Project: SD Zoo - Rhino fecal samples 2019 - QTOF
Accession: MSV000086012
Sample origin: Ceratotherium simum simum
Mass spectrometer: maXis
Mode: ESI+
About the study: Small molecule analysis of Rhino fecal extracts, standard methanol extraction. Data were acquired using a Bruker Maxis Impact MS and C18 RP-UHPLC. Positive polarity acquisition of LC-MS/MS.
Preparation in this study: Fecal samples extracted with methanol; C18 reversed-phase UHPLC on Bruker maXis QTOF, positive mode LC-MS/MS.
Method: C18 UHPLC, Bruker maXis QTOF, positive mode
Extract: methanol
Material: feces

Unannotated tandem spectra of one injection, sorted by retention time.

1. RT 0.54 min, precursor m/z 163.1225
79.055 78
91.054 117
93.072 77
102.045 43
103.055 700
106.068 42
116.968 47
119.085 50
120.081 999

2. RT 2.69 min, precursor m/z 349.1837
160.039 105
178.050 132
190.051 70
200.106 69
211.096 57
218.049 57
227.080 57
347.156 52
349.182 999

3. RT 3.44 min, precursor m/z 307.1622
81.069 51
93.072 51
95.049 53
105.069 49
107.086 33
109.065 41
122.059 44
124.076 110
126.091 95
136.077 596
137.080 47
138.092 549
152.071 72
153.074 31
159.119 36
161.063 38
164.071 999
165.074 42
166.083 33
247.078 97
291.164 41

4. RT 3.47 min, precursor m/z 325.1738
83.085 21
107.050 41
109.066 45
121.026 26
123.082 21
126.094 36
136.051 22
136.076 507
137.081 98
145.065 36
147.043 21
164.071 999
165.075 108
182.081 111
187.103 21
191.086 48
219.083 38
221.097 53
237.089 66
247.078 200
263.072 32
264.099 22
265.090 32
306.173 26

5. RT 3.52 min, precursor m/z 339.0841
96.082 39
107.084 50
108.048 29
121.029 29
121.062 52
123.082 37
124.076 112
136.077 446
137.082 33
145.099 30
148.075 38
149.084 31
164.071 999
165.075 205
181.085 46
182.081 99
183.070 34
194.083 39
209.075 80
234.110 36
237.068 29
279.118 33
295.065 58
337.160 85
337.216 31

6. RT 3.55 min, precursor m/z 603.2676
227.059 202
228.063 21
245.070 403
246.074 39
263.080 651
264.085 57
281.090 49
415.163 999
416.166 185
417.168 41
433.175 48

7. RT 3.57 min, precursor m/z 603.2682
227.060 200
228.061 31
245.070 459
246.073 35
263.080 628
264.084 63
281.089 42
415.164 999
416.169 180
417.169 38
433.176 56

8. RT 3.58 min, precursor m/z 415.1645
107.048 24
123.042 68
153.023 30
179.037 26
195.099 26
197.027 26
209.050 146
209.078 28
210.051 37
215.183 25
223.095 27
227.059 507
228.065 69
229.066 28
245.070 999
246.072 58
256.136 24
263.082 704
264.083 73
265.080 32
281.095 61
295.065 23
311.211 26
415.168 44

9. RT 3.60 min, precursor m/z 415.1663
121.064 62
123.043 92
131.084 42
153.020 48
171.034 49
177.093 58
189.045 44
209.049 255
209.079 89
211.088 44
223.094 50
225.072 48
225.102 40
227.060 579
228.068 51
229.094 40
233.076 42
235.126 46
245.070 999
246.068 56
263.081 736
264.087 50
267.060 63
281.088 60
413.198 41
413.255 51
415.162 93

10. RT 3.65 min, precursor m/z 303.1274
91.054 85
93.068 75
121.101 88
122.055 74
123.043 80
133.065 73
143.083 87
149.059 57
151.112 113
166.075 54
169.065 57
183.081 112
197.097 55
198.087 76
211.075 999
212.078 244
213.078 64
223.066 73
239.025 71
239.066 90
240.075 66
243.129 56
257.130 85

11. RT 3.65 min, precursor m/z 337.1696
83.086 26
93.069 28
105.071 26
124.074 55
136.076 402
159.116 40
164.070 999
165.073 100
166.079 29
181.085 35
182.081 124
218.156 20
337.166 27

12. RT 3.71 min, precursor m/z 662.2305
249.090 30
253.088 24
267.102 218
268.106 36
277.086 26
285.111 28
295.096 999
296.100 206
297.102 30
313.106 106
314.110 22

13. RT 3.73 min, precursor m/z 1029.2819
343.085 26
369.064 263
370.067 86
375.081 68
387.075 999
388.078 197
389.084 27
391.068 34
699.173 990
700.180 374
701.178 100
702.193 21

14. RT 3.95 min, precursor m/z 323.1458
83.086 141
84.086 39
105.071 43
108.081 762
109.085 69
119.084 29
122.096 30
123.041 41
126.091 193
127.095 43
136.076 720
137.080 54
150.092 999
151.094 91
168.102 643
169.104 80
170.100 35
178.088 337
179.092 44
196.097 211
197.104 31
233.162 58
234.164 28
258.120 27
261.160 84
265.104 37
275.173 86
285.160 34

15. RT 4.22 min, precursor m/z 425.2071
119.048 97
119.085 48
123.083 61
126.091 119
144.101 99
145.030 238
147.045 378
147.114 48
148.045 53
163.076 58
177.053 999
178.060 98
179.063 67
193.085 67
206.101 54
223.094 79
237.109 50
249.161 168
251.133 50
253.105 59
316.172 48
325.107 53
408.277 68
423.240 79

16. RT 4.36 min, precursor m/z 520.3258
111.076 53
137.059 40
147.043 40
151.075 40
171.030 44
177.120 40
181.079 50
191.112 48
195.097 66
223.099 40
255.124 51
305.221 44
384.250 67
402.258 63
431.121 44
517.311 45
518.314 52
520.328 999

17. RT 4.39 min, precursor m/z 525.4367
95.083 47
114.091 83
125.040 40
167.110 36
171.146 50
181.082 41
199.181 101
202.131 45
215.033 36
216.206 41
223.094 50
229.140 36
237.107 41
255.091 63
267.119 54
283.115 45
291.134 43
293.212 53
298.239 43
348.188 59
351.173 40
465.364 43
467.389 48
468.430 44
507.439 43
522.328 61
523.334 59
525.436 999

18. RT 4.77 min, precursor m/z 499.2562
123.042 44
179.106 36
181.083 40
195.101 42
197.077 53
209.079 38
213.077 47
237.108 75
251.092 88
251.123 57
255.118 37
257.104 36
267.117 69
269.105 364
270.110 86
271.108 35
287.115 536
288.120 119
289.126 37
305.126 999
306.132 133
323.138 93
386.267 93
404.276 129
497.247 38
497.283 36
497.388 36
499.260 149

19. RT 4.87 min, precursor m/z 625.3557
331.954 21
393.970 36
413.976 22
415.971 22
455.984 26
475.991 33
477.987 56
540.004 129
541.007 24
558.012 51
622.025 999
623.029 219

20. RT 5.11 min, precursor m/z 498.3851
100.076 577
114.094 99
123.041 61
128.107 110
137.058 89
142.121 140
143.107 66
149.094 84
151.111 64
169.045 72
171.150 389
179.106 108
181.084 124
193.080 78
195.102 82
197.077 64
237.109 106
240.206 733
241.211 147
251.129 96
255.116 92
258.218 999
298.236 63
369.308 63
411.321 263
412.325 78
439.351 237
440.358 116

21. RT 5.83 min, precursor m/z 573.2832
111.005 78
121.062 65
123.042 188
123.080 62
137.056 118
139.076 60
177.088 63
179.106 64
181.082 106
193.082 81
195.101 161
197.072 98
220.105 53
223.088 63
233.113 57
237.110 150
238.117 58
249.148 109
251.126 78
253.139 67
255.123 78
295.085 87
326.139 59
329.155 146
569.269 66
570.278 999
571.278 372
571.372 73

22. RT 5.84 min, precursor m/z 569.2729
95.085 14
109.098 11
111.081 12
123.041 44
123.082 10
137.057 24
164.079 13
165.087 15
181.084 21
189.042 11
197.074 15
207.096 10
209.074 14
211.096 11
237.109 11
251.121 11
267.122 10
323.147 11
325.157 13
497.279 15
498.301 11
523.230 50
524.226 15
531.304 14
541.282 14
567.264 31
567.364 11
569.272 999

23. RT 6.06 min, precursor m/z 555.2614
97.065 45
109.101 51
123.041 185
137.054 91
163.072 53
164.081 73
179.067 84
181.083 116
195.099 87
197.075 58
209.078 60
237.108 102
253.140 64
255.116 62
267.114 67
293.130 72
295.152 70
307.143 51
313.158 47
323.181 55
383.151 42
383.185 74
483.276 68
493.152 43
527.261 69
553.272 78
553.382 66
555.257 999

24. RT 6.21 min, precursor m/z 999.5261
123.041 36
195.098 27
197.077 34
209.076 32
395.204 32
424.286 66
935.532 772
936.535 491
937.535 222
984.526 27
999.525 999

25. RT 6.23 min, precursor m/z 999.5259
123.043 35
197.075 50
267.123 42
467.254 35
569.268 35
935.528 747
936.533 402
937.539 129
938.547 40
999.525 999

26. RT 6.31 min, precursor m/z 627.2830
123.038 142
137.054 171
165.087 103
179.107 115
191.103 84
193.081 81
197.081 87
209.077 93
223.091 80
237.104 93
255.118 110
267.118 99
309.174 105
311.146 89
395.972 86
397.200 235
465.254 89
549.243 121
568.268 112
577.243 111
585.263 107
609.266 118
610.264 115
624.026 999
624.810 87
625.033 207
625.380 95
627.278 477

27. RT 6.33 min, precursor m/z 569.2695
121.062 60
123.040 184
137.055 52
137.095 52
181.078 43
183.065 69
193.082 80
197.076 63
237.110 97
255.118 61
265.105 43
271.116 50
309.159 65
311.141 53
323.151 47
357.144 59
397.191 46
494.218 58
496.225 54
523.228 58
529.311 52
538.219 113
539.221 96
541.281 89
549.242 48
567.256 716
567.358 95
569.270 999

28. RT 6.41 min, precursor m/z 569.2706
123.041 69
137.058 34
139.006 24
165.053 24
179.067 39
181.051 23
193.084 30
195.096 21
198.081 21
223.087 25
253.105 23
267.119 24
281.132 21
295.113 35
295.150 36
296.097 21
397.196 23
510.227 24
523.226 42
538.206 23
539.220 41
539.261 37
551.258 95
552.259 47
566.362 26
567.257 175
567.354 74
569.271 999

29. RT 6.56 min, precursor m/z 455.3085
98.983 94
107.084 76
109.065 56
121.059 49
123.117 53
135.081 100
135.119 61
137.056 128
151.075 55
155.009 212
161.096 63
173.127 53
179.105 66
181.082 52
187.031 52
189.161 112
191.098 56
193.079 66
203.144 66
209.073 85
237.108 61
249.110 56
307.146 51
309.162 71
323.140 61
409.310 55
453.284 53
455.311 999

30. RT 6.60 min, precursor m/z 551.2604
123.041 26
137.055 38
151.074 16
177.130 17
179.065 28
181.082 37
191.103 21
193.084 22
193.119 23
195.092 16
197.133 18
209.082 23
223.095 19
253.102 16
291.152 16
293.133 26
295.117 20
295.156 27
349.201 17
365.178 20
479.280 49
492.250 56
520.243 31
523.267 30
524.263 19
527.215 16
549.313 35
551.261 999

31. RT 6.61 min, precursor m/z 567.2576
121.061 117
123.041 146
123.079 80
179.108 79
193.081 82
209.072 107
223.090 155
267.118 86
293.139 87
323.137 80
463.278 100
495.284 180
505.209 91
505.250 308
506.261 82
510.232 96
519.232 138
520.241 150
523.266 866
524.266 243
525.270 170
538.222 83
539.261 143
551.233 91
565.239 295
565.315 133
565.350 230
567.251 999

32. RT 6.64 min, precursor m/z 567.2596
97.063 212
123.041 588
138.065 192
157.016 185
169.080 178
179.067 168
209.079 257
269.132 166
277.183 164
295.153 241
321.168 195
323.141 169
384.164 156
419.177 164
477.220 226
479.224 238
495.279 200
505.217 605
508.236 171
510.267 180
519.228 498
523.269 903
524.265 390
538.215 166
539.259 222
565.243 999
565.342 243
567.253 869

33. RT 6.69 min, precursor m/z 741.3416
113.059 20
123.042 50
123.078 25
132.985 20
137.056 51
138.059 19
141.050 18
153.048 19
177.107 18
181.085 54
184.074 20
195.099 26
211.067 20
211.093 32
237.111 21
251.121 20
253.105 43
255.121 21
279.123 21
295.149 30
311.143 29
325.158 25
341.150 21
385.173 20
421.223 25
499.250 23
739.486 19
741.340 999

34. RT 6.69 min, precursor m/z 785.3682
97.064 29
113.060 18
123.041 64
131.065 17
135.079 18
137.057 51
179.067 19
181.082 35
183.061 18
197.075 23
237.108 37
253.100 22
253.138 25
256.124 27
281.139 20
307.154 26
308.156 23
311.140 17
323.150 18
329.171 18
385.177 22
397.176 20
439.196 27
665.409 21
782.514 17
783.378 29
783.438 21
785.366 999

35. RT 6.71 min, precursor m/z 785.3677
123.043 49
151.072 14
163.073 17
165.088 16
169.046 14
181.083 22
193.081 18
197.078 23
209.079 25
221.077 14
223.095 15
237.106 19
240.116 17
253.101 15
255.118 18
283.113 18
291.230 28
295.145 19
311.150 18
313.161 15
369.153 14
371.159 18
385.179 14
421.229 14
483.246 19
684.420 20
783.343 14
785.366 999

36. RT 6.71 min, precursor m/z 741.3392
89.060 13
123.040 46
123.080 19
133.085 37
137.058 32
165.050 28
169.086 14
181.082 15
197.077 41
209.080 22
211.092 13
235.128 14
237.108 28
291.226 20
309.125 16
311.142 30
329.158 13
339.148 15
345.137 13
365.195 13
369.195 14
385.176 18
399.204 13
415.196 13
421.234 15
621.401 14
738.424 16
741.339 999

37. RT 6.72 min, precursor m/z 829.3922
120.081 25
123.040 33
137.058 25
164.918 17
181.081 20
193.088 20
195.094 33
197.078 23
209.075 28
221.112 24
253.101 31
267.119 17
295.152 19
309.130 18
331.193 25
345.152 18
353.150 18
355.163 17
357.155 17
367.174 16
397.188 17
411.199 30
425.206 19
451.225 19
729.444 20
827.453 26
827.520 20
829.392 999

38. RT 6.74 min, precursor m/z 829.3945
105.067 13
123.040 36
137.056 26
141.051 11
179.100 12
181.082 15
209.080 31
211.091 13
221.115 12
223.097 15
235.128 14
237.106 13
239.088 25
239.130 13
247.205 17
251.122 17
277.146 13
291.225 15
341.146 13
369.180 25
371.166 17
411.194 11
421.220 11
430.267 11
469.242 13
727.460 11
728.441 11
829.389 999

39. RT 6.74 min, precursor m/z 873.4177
123.040 38
125.021 19
133.085 20
137.056 16
164.079 14
166.088 14
179.107 24
181.083 16
197.076 15
209.078 16
211.093 22
223.093 15
241.137 17
253.140 15
255.119 20
267.120 23
283.115 18
293.108 16
351.202 19
357.153 14
371.162 16
417.201 13
457.204 16
773.495 16
838.510 19
870.448 15
873.415 999

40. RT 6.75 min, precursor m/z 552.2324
91.053 45
121.064 75
123.040 111
123.080 71
177.087 68
179.067 43
189.045 48
193.083 69
223.097 45
235.128 46
255.122 47
307.117 55
323.142 43
479.240 125
480.240 61
492.217 112
493.226 78
493.268 49
507.237 87
508.234 57
509.208 53
521.252 50
523.238 114
524.237 56
536.301 44
549.351 62
550.247 58
552.230 999

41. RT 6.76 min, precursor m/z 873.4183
87.044 20
89.060 48
105.070 31
121.064 21
123.042 33
133.084 38
137.056 19
151.076 17
167.104 17
177.113 24
209.076 25
225.122 17
235.130 19
237.110 29
247.207 27
251.121 21
253.142 18
291.229 21
292.237 17
309.123 20
371.165 20
411.206 26
497.228 29
771.477 17
773.472 21
870.432 21
871.434 22
873.420 999

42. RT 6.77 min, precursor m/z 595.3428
89.058 92
123.042 159
133.086 113
139.005 65
177.091 63
177.112 133
181.082 75
209.076 48
210.117 77
213.110 50
237.111 164
247.204 99
291.225 45
295.149 50
309.153 45
407.201 68
447.248 48
451.224 80
452.223 68
529.288 50
539.270 56
565.995 69
592.312 90
592.819 91
593.314 91
593.366 87
593.666 112
595.341 999

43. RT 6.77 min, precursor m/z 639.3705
89.059 48
102.067 76
121.064 71
123.040 90
123.081 35
124.080 59
133.084 150
137.057 47
146.096 48
177.112 75
197.078 36
209.077 43
247.207 44
271.113 32
291.229 47
323.139 36
349.193 31
365.185 32
407.198 73
451.223 65
495.255 59
595.341 53
610.019 54
636.348 65
636.840 42
637.373 135
637.435 68
639.371 999

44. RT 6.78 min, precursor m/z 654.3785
89.059 90
113.060 37
121.063 53
123.040 68
133.086 118
137.056 98
146.092 33
159.118 39
181.081 46
193.082 30
193.120 40
209.079 39
247.202 45
271.139 29
273.217 29
291.233 38
311.150 35
407.200 39
411.212 31
451.230 56
595.348 33
617.359 61
617.863 60
624.685 57
651.420 48
652.038 74
652.364 68
654.378 999

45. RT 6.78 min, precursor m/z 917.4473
89.059 23
123.043 56
137.057 35
177.113 31
181.079 32
209.079 35
211.096 30
221.137 27
237.110 24
253.134 48
269.133 40
275.156 25
291.226 56
309.153 23
369.189 25
403.190 26
409.222 29
495.255 28
515.252 31
539.294 29
785.405 27
816.513 30
817.522 25
881.538 25
915.429 24
915.487 29
917.442 999

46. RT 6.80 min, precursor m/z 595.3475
89.060 73
111.042 19
121.062 42
123.079 29
124.081 27
133.085 130
144.078 30
147.079 30
166.091 37
177.113 66
188.102 21
209.076 19
221.138 21
247.204 40
251.082 19
291.228 18
363.171 24
407.203 57
419.221 19
451.233 41
507.284 22
551.318 20
565.992 19
566.333 21
592.828 20
593.336 82
593.670 53
595.344 999

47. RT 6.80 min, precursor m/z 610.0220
89.059 94
102.067 31
121.064 44
123.040 37
124.083 22
133.085 89
135.079 20
144.076 68
147.080 30
165.090 34
177.110 67
199.095 21
233.066 20
237.105 20
247.206 60
291.229 38
363.178 29
407.206 45
451.228 59
452.229 30
495.253 35
539.281 21
541.277 29
573.336 29
580.667 26
608.014 46
608.351 61
610.019 999

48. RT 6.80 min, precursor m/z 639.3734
85.103 16
87.045 21
89.061 46
121.065 35
123.041 28
133.086 69
144.076 52
147.078 27
163.076 18
165.091 20
175.111 16
177.111 52
178.113 16
188.099 16
247.204 46
291.228 39
363.183 23
451.235 21
495.254 16
507.276 18
595.353 45
595.849 16
596.349 19
610.346 22
610.687 21
636.347 20
637.371 69
639.372 999

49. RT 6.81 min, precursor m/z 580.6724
89.060 113
102.068 37
121.064 84
133.086 106
147.079 32
166.092 29
175.095 35
177.111 86
197.080 33
210.114 29
247.206 72
363.177 49
407.203 56
451.223 75
495.260 77
529.309 34
539.281 35
551.314 75
551.656 32
551.992 34
578.661 113
578.997 83
580.670 999

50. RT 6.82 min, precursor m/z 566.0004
89.061 122
102.068 33
121.065 121
123.043 51
133.087 106
144.080 51
166.092 39
177.114 30
247.208 67
291.232 32
363.179 44
407.205 72
451.234 87
485.265 29
495.250 57
563.990 165
564.329 150
565.997 999

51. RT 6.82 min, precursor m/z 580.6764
87.045 23
89.061 66
121.067 70
131.072 21
133.087 113
144.077 40
147.082 27
149.097 22
165.095 23
166.090 25
177.114 61
247.206 60
277.097 25
291.233 39
363.177 25
375.198 23
407.206 56
451.233 70
495.260 44
539.275 23
551.315 26
578.668 112
579.002 81
580.673 999
